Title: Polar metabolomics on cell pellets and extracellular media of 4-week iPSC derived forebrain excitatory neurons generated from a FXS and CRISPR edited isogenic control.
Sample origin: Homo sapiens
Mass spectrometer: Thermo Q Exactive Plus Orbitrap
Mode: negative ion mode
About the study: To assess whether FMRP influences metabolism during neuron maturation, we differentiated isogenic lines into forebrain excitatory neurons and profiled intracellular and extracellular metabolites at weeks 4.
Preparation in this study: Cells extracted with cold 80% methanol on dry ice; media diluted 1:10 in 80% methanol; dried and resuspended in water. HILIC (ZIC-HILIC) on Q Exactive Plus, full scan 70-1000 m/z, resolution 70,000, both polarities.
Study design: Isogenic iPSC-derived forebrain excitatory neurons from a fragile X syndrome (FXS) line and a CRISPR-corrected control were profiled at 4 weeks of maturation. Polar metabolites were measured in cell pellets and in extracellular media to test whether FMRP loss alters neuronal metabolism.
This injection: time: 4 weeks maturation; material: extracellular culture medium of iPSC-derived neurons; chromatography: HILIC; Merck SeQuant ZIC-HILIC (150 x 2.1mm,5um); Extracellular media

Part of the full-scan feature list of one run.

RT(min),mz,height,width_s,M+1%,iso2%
2.42,101.060,5.2e5,70,-,-
2.42,129.091,4.7e5,17,-,-
2.42,174.980,2.1e5,7,-,-
2.42,185.027,1.9e5,9,-,-
2.42,207.012,1.6e5,10,-,-
2.42,78.958,1.2e5,9,-,-
2.43,498.013,1.6e5,6,-,-
2.45,482.070,1.9e5,9,21,-
2.45,350.028,1.7e5,9,-,-
2.45,273.125,4.0e5,6,18,-
2.45,285.126,1.3e5,6,12,-
2.47,213.963,5.7e5,9,-,-
2.47,186.113,4.2e5,7,-,-
2.47,163.039,1.3e5,7,-,-
2.47,154.086,1.1e5,27,-,-
2.47,458.145,1.1e5,10,22,-
2.49,117.019,3.1e5,6,-,-
2.49,85.065,2.8e5,7,-,-
2.49,236.093,2.7e5,5,-,-
2.49,157.086,1.7e5,119,-,-
2.49,72.992,1.5e5,9,-,-
2.49,172.991,1.2e5,13,-,-
2.49,135.038,1.1e5,32,-,-
2.49,187.073,1.0e5,24,-,-
2.49,119.035,9.9e4,37,-,-
2.50,508.122,1.1e5,7,22,-
2.52,128.071,1.6e5,23,-,-
2.52,167.057,1.2e5,10,-,-
2.52,202.108,1.1e5,9,-,-
2.52,172.957,1.1e5,9,-,-
2.54,160.896,8.3e5,13,-,-
2.54,164.890,2.7e5,13,-,-
2.54,146.024,1.4e5,128,-,-
2.54,222.897,1.3e5,10,-,-
2.54,180.033,1.2e5,14,-,-
2.54,224.894,9.8e4,11,-,-
2.57,162.893,8.9e5,13,-,-
2.57,120.900,7.0e5,13,-,-
2.57,251.105,1.4e5,20,-,-
2.57,232.084,1.3e5,14,-,-
2.57,267.100,1.1e5,13,-,-
2.57,199.081,1.0e5,10,-,-
2.57,160.070,1.0e5,14,-,-
2.59,460.063,1.5e5,37,14,-
2.59,131.090,1.0e5,64,-,-
2.61,134.006,1.4e5,14,-,-
2.61,144.019,1.2e5,14,-,-
2.61,212.057,1.1e5,13,-,-
2.64,116.070,9.0e5,57,-,-
2.64,117.020,1.7e5,6,-,-
2.64,106.044,1.2e5,24,-,-
2.64,867.225,1.2e5,13,-,-
2.64,190.062,1.1e5,17,-,-
2.64,220.084,1.0e5,4,-,-
2.64,214.109,9.7e4,11,-,-
2.66,398.115,3.1e5,40,13,-
2.66,421.073,1.4e5,46,-,-
2.69,198.539,1.3e5,20,-,-
2.69,398.052,1.2e5,40,-,-
2.69,88.577,9.9e4,13,-,-
2.69,498.013,1.9e5,43,-,-
2.71,371.060,2.2e5,14,23,-
2.73,117.019,1.9e5,6,-,-
2.73,205.092,1.7e5,42,-,-
2.76,398.066,4.0e5,39,-,-
2.76,401.096,1.4e5,39,-,-
2.78,131.070,1.7e5,27,-,-
2.78,117.019,1.3e5,6,-,-
2.80,89.023,8.1e5,90,-,-
2.80,91.021,3.9e5,77,-,-
2.83,420.070,7.3e5,48,-,-
2.83,116.042,5.0e5,19,-,-
2.83,336.132,1.6e5,23,18,-
2.83,735.227,1.2e5,21,-,-
2.85,117.019,1.7e5,6,-,-
2.92,819.165,1.4e5,39,-,-
2.95,184.097,1.6e5,31,-,-
2.95,98.948,1.1e5,7,-,-
2.97,124.062,2.1e5,17,-,-
2.97,158.081,1.1e5,62,-,-
3.02,117.019,2.0e5,4,-,-
3.02,103.039,1.1e5,57,-,-
3.04,190.054,1.1e5,21,-,-
3.07,91.039,1.5e5,67,-,-
3.07,123.044,9.8e4,59,-,-
3.09,121.028,6.0e5,33,-,-
3.11,752.144,4.3e5,14,43,-
3.12,375.031,1.3e5,20,-,-
3.14,176.020,4.7e5,14,25,-
3.14,117.020,2.7e5,9,-,-
3.14,352.042,1.1e5,18,-,-
3.14,154.086,9.7e4,47,-,-
3.16,135.011,3.8e5,17,-,-
3.21,126.935,6.7e5,19,-,-
3.21,128.932,4.7e5,17,-,-
3.21,774.127,1.0e5,14,-,-
3.23,215.009,1.0e5,83,-,-
3.26,117.055,4.6e5,23,-,-
3.26,82.945,1.4e5,16,-,-
3.26,102.055,1.3e5,119,-,-
3.28,228.089,4.5e5,6,-,-
3.28,117.020,4.4e5,7,-,-
3.28,226.073,2.2e5,6,-,-
3.28,252.100,2.2e5,5,-,-
3.28,186.042,1.4e5,7,-,-
3.28,134.054,1.3e5,42,-,-
3.28,258.100,1.3e5,4,-,-
3.28,216.052,1.2e5,7,-,-
3.28,231.088,1.2e5,4,-,-
3.28,174.030,1.1e5,7,-,-
3.28,215.105,1.1e5,7,-,-
3.28,250.085,1.1e5,4,-,-
3.28,178.073,1.1e5,22,-,-
3.28,270.111,1.1e5,4,-,-
3.28,259.095,1.1e5,5,-,-
3.28,103.029,1.0e5,20,-,-
3.28,201.041,1.0e5,6,-,-
3.28,268.096,1.0e5,4,-,-
3.28,129.045,1.0e5,13,-,-
3.28,215.057,1.0e5,11,-,-
3.28,175.098,9.9e4,13,-,-
3.28,238.073,9.9e4,4,-,-
3.28,194.057,9.7e4,12,-,-
3.38,117.020,3.5e5,6,-,-
3.38,99.008,1.2e5,27,-,-
3.38,126.055,1.1e5,26,-,-
3.40,139.075,1.2e5,12,-,-
3.40,194.905,9.8e4,30,-,-
3.45,176.038,1.1e5,10,-,-
3.47,192.088,1.2e5,16,-,-
3.47,127.014,1.1e5,10,-,-
3.50,117.020,4.9e5,12,-,-
3.50,106.043,1.5e5,23,-,-
3.50,214.109,1.5e5,35,-,-
3.50,106.036,1.4e5,10,-,-
3.50,119.048,1.3e5,22,-,-
3.50,181.051,1.3e5,10,-,-
3.50,96.032,1.1e5,7,-,-
3.50,194.057,1.1e5,6,-,-
3.50,178.098,1.1e5,9,-,-
3.50,206.068,1.0e5,19,-,-
3.50,85.039,9.8e4,23,-,-
3.55,73.028,2.0e5,121,-,-
3.57,121.029,3.0e5,9,-,-
3.57,96.976,1.1e5,46,-,-
3.57,130.050,1.1e5,46,-,-
3.59,203.001,1.2e5,10,-,-
3.62,125.071,2.5e5,22,-,-
3.62,167.057,2.2e5,55,-,-
3.62,141.020,1.8e5,10,-,-
3.62,163.069,1.5e5,19,-,-
3.62,239.069,1.3e5,4,-,-
3.62,120.032,1.3e5,20,-,-
3.62,93.019,9.9e4,16,-,-
3.64,76.003,6.1e5,10,-,-
3.64,76.987,5.1e5,10,-,-
3.64,117.020,4.9e5,11,-,-
3.64,88.047,4.5e5,19,-,-
3.64,100.998,2.8e5,19,-,-
3.64,141.066,2.3e5,89,-,-
3.64,109.003,2.0e5,11,-,-
3.64,132.029,1.7e5,6,-,-
3.64,164.057,1.3e5,26,-,-
3.64,176.065,1.2e5,30,-,-
3.65,468.130,3.0e5,4,20,-
3.69,227.068,1.9e5,17,-,-
3.69,133.991,1.3e5,16,-,-
3.69,93.027,1.3e5,14,-,-
3.69,145.059,1.2e5,43,-,-
3.69,160.087,1.2e5,32,-,-
3.69,271.095,1.1e5,10,-,-
3.69,234.100,1.1e5,7,-,-
3.69,226.085,1.0e5,12,-,-
3.71,134.046,9.0e5,22,-,-
3.71,150.055,6.6e5,16,-,-
3.71,345.126,2.7e5,9,13,-
3.71,267.100,1.6e5,7,6,-
3.71,138.055,1.5e5,19,-,-
3.71,160.070,1.5e5,42,-,-
3.71,263.077,1.5e5,26,-,-
3.71,181.051,1.4e5,16,-,-
3.71,131.060,1.3e5,35,-,-
3.71,189.089,1.3e5,33,-,-
3.71,188.082,1.2e5,13,-,-
3.71,199.098,1.1e5,43,-,-
3.71,238.085,1.1e5,32,-,-
3.71,129.045,1.1e5,22,-,-
3.71,245.079,1.1e5,6,-,-
3.71,175.098,1.0e5,26,-,-
3.71,242.068,1.0e5,11,-,-
3.71,241.121,9.9e4,26,-,-
3.74,100.984,1.5e5,58,-,-
3.74,186.067,1.3e5,37,-,-
3.74,127.014,1.2e5,13,-,-
3.74,155.070,1.2e5,7,-,-
3.76,121.028,2.8e5,4,-,-
3.76,166.050,2.5e5,19,-,-
3.77,224.104,3.3e5,25,-,-
3.79,135.970,1.5e5,125,-,-
3.81,144.066,3.2e5,27,-,-
3.83,126.055,1.3e5,40,-,-
3.83,194.056,1.1e5,19,-,-
3.84,468.129,2.6e5,4,22,-
3.86,110.071,1.1e5,14,-,-
3.86,154.086,1.0e5,13,-,-
3.86,71.012,9.9e4,23,-,-
3.88,121.028,3.3e5,9,-,-
3.91,136.990,2.5e5,13,-,-
3.93,204.066,1.6e5,14,-,-
3.98,113.023,1.4e5,111,-,-
3.98,112.003,1.3e5,16,-,-
3.98,194.905,1.2e5,22,-,-
4.00,80.010,1.1e5,55,-,-
4.03,175.025,1.6e5,14,-,-
4.03,205.109,1.4e5,17,-,-
4.03,195.052,1.0e5,10,-,-
4.03,103.998,9.7e4,35,-,-
4.05,121.028,3.7e5,9,-,-
4.05,178.098,1.2e5,14,-,-
4.07,152.082,2.3e5,20,-,-
4.07,116.927,2.1e5,106,-,-
4.07,216.052,1.6e5,13,-,-
4.07,148.014,1.4e5,12,-,-
4.07,83.032,1.4e5,20,-,-
4.07,195.088,1.1e5,12,-,-
4.07,143.082,9.8e4,22,-,-
4.10,120.019,8.8e5,16,-,-
4.10,165.077,8.8e5,19,-,-
4.10,188.057,8.1e5,13,-,-
4.10,155.035,7.7e5,10,18,-
4.10,191.057,7.6e5,19,-,-
4.10,147.030,7.5e5,9,-,-
4.10,139.050,7.3e5,19,-,-
4.10,146.054,7.1e5,13,-,-
4.10,142.040,6.0e5,19,-,-
4.10,169.051,5.9e5,13,-,-
4.10,176.046,5.9e5,13,-,-
4.10,160.062,5.8e5,19,-,-
4.10,127.050,5.6e5,25,-,-
4.10,237.089,5.6e5,8,-,-
4.10,80.964,5.6e5,187,-,-
4.10,177.041,5.6e5,10,-,-
4.10,104.024,5.3e5,9,-,-
4.10,94.029,5.2e5,23,-,-
4.10,185.046,5.1e5,10,-,-
4.10,243.100,5.1e5,8,-,-
4.10,98.035,4.9e5,22,-,-
4.10,143.035,4.8e5,19,-,-
4.10,137.046,4.7e5,10,-,-
4.10,255.100,4.6e5,8,19,2
4.10,115.029,4.6e5,12,-,-
4.10,226.073,4.4e5,7,-,-
4.10,176.057,4.4e5,13,-,-
4.10,115.014,4.3e5,20,-,-
4.10,203.057,4.3e5,12,-,-
4.10,117.045,4.2e5,12,-,-
4.10,232.084,4.2e5,6,-,-
4.10,172.051,4.1e5,10,-,-
4.10,170.046,4.0e5,9,-,-
4.10,227.105,4.0e5,3,-,-
4.10,242.105,4.0e5,8,-,-
4.10,100.998,3.9e5,20,-,-
4.10,118.004,3.9e5,13,-,-
4.10,115.050,3.8e5,25,-,-
4.10,240.089,3.7e5,8,-,-
4.10,144.019,3.7e5,10,-,-
4.10,223.074,3.7e5,7,-,-
4.10,224.094,3.6e5,7,-,-
4.10,154.061,3.6e5,23,-,-
4.10,95.060,3.6e5,25,-,-
4.10,189.041,3.4e5,12,-,-
4.10,137.071,3.4e5,17,-,-
4.10,149.054,3.3e5,14,-,-
4.10,190.062,3.3e5,16,-,-
4.10,257.116,3.3e5,3,-,-
4.10,146.046,3.2e5,9,-,-
4.10,94.040,3.2e5,20,-,-
4.10,121.059,3.1e5,16,-,-
4.10,147.055,3.1e5,19,-,-
4.10,282.111,3.1e5,3,3,-
4.10,149.082,3.0e5,19,-,-
4.10,160.070,3.0e5,17,-,-
4.10,93.044,3.0e5,22,-,-
4.10,244.084,2.9e5,3,-,-
4.10,187.098,2.9e5,19,-,-
4.10,269.116,2.8e5,6,-,-
4.10,131.060,2.7e5,12,-,-
4.10,187.081,2.7e5,19,-,-
4.10,119.048,2.7e5,14,-,-
4.10,124.014,2.6e5,16,-,-
4.10,206.068,2.6e5,10,-,-
4.10,181.051,2.6e5,12,-,-
4.10,189.089,2.6e5,12,-,-
4.10,267.100,2.6e5,7,-,-
4.10,84.019,2.6e5,20,-,-
4.10,141.030,2.5e5,14,-,-
4.10,264.101,2.5e5,8,-,-
4.10,249.089,2.5e5,3,-,-
4.10,220.084,2.5e5,3,-,-
4.10,253.085,2.4e5,10,-,-
4.10,178.072,2.4e5,10,-,-
4.10,176.065,2.3e5,10,-,-
4.10,231.089,2.3e5,3,-,-
4.10,227.068,2.2e5,3,-,-
4.10,222.078,2.2e5,8,-,-
4.10,155.045,2.2e5,25,-,-
4.10,258.100,2.2e5,4,-,-
4.10,182.056,2.2e5,14,-,-
4.10,170.072,2.2e5,13,-,-
4.10,96.044,2.1e5,60,-,-
4.10,168.041,2.1e5,20,-,-
4.10,238.084,2.1e5,3,-,-
4.10,246.100,2.1e5,7,-,-
4.10,195.067,2.1e5,19,-,-
4.10,215.057,2.1e5,19,-,-
4.10,186.041,2.1e5,12,-,-
4.10,180.041,2.1e5,22,-,-
4.10,92.013,2.1e5,16,-,-
4.10,253.121,2.0e5,7,-,-
4.10,214.109,2.0e5,12,-,-
4.10,226.085,2.0e5,3,-,-
4.10,121.003,2.0e5,20,-,-
4.10,215.104,1.9e5,33,-,-
4.10,139.061,1.9e5,22,-,-
4.10,139.014,1.9e5,17,-,-
4.10,84.044,1.9e5,26,-,-
4.10,240.100,1.9e5,8,-,-
4.10,186.067,1.9e5,14,-,-
4.10,278.116,1.9e5,9,-,-
4.10,259.095,1.8e5,7,-,-
4.10,175.098,1.8e5,19,-,-
4.10,281.116,1.8e5,6,-,-
4.10,271.095,1.8e5,9,-,-
4.10,85.039,1.8e5,13,-,-
4.10,231.100,1.8e5,9,-,-
4.10,181.072,1.7e5,49,-,-
4.10,268.096,1.7e5,9,-,-
4.10,273.111,1.7e5,7,-,-
4.10,201.041,1.7e5,12,-,-
4.10,239.069,1.7e5,7,-,-
4.10,198.042,1.7e5,19,-,-
4.10,238.073,1.7e5,4,-,-
4.10,163.069,1.7e5,22,-,-
4.10,72.992,1.6e5,89,-,-
4.10,242.068,1.6e5,3,-,-
4.10,129.045,1.6e5,22,-,-
4.10,145.015,1.6e5,12,-,-
4.10,208.062,1.6e5,12,-,-
4.10,256.095,1.6e5,4,-,-
4.10,234.099,1.6e5,9,-,-
4.10,256.084,1.5e5,5,-,-
4.10,241.121,1.5e5,6,-,-
4.10,103.029,1.5e5,19,-,-
4.10,254.105,1.5e5,8,-,-
4.10,190.081,1.5e5,19,-,-
4.10,188.046,1.5e5,6,-,-
4.10,221.068,1.4e5,7,-,-
4.10,147.075,1.4e5,14,-,-
4.10,254.116,1.4e5,4,-,-
4.10,160.087,1.4e5,22,-,-
4.10,250.085,1.4e5,9,-,-
4.10,112.998,1.4e5,20,-,-
4.10,127.014,1.4e5,13,-,-
4.10,120.032,1.4e5,22,-,-
4.10,202.109,1.4e5,12,-,-
4.10,120.043,1.4e5,7,-,-
4.10,207.052,1.3e5,19,-,-
4.10,130.050,1.3e5,14,-,-
4.10,163.050,1.3e5,29,-,-
4.10,204.052,1.3e5,19,-,-
4.10,308.127,1.3e5,6,-,-
4.10,265.121,1.3e5,9,-,-
4.10,192.041,1.3e5,9,-,-
4.10,269.080,1.3e5,4,-,-
4.10,244.120,1.3e5,12,-,-
4.10,137.058,1.3e5,6,-,-
4.10,235.074,1.3e5,7,-,-
4.10,276.101,1.2e5,7,-,-
4.10,224.057,1.2e5,4,-,-
4.10,217.109,1.2e5,10,-,-
4.10,140.034,1.2e5,6,-,-
4.10,236.094,1.2e5,7,-,-
4.10,129.030,1.2e5,14,-,-
4.10,279.112,1.2e5,4,-,-
4.10,233.104,1.2e5,9,-,-
4.10,256.121,1.2e5,10,-,-
4.10,283.131,1.1e5,7,-,-
4.10,312.122,1.1e5,4,-,-
4.10,265.085,1.1e5,4,-,-
4.10,228.100,1.1e5,4,-,-
4.10,197.046,1.1e5,6,-,-
4.10,280.132,1.1e5,9,-,-
4.10,147.019,1.1e5,6,-,-
4.10,148.087,1.0e5,10,-,-
4.10,252.089,1.0e5,9,-,-
4.10,290.116,1.0e5,6,-,-
4.10,260.116,1.0e5,4,-,-
4.10,272.116,1.0e5,4,-,-
4.13,468.129,2.9e5,6,-,-
4.15,103.039,4.3e5,20,-,-
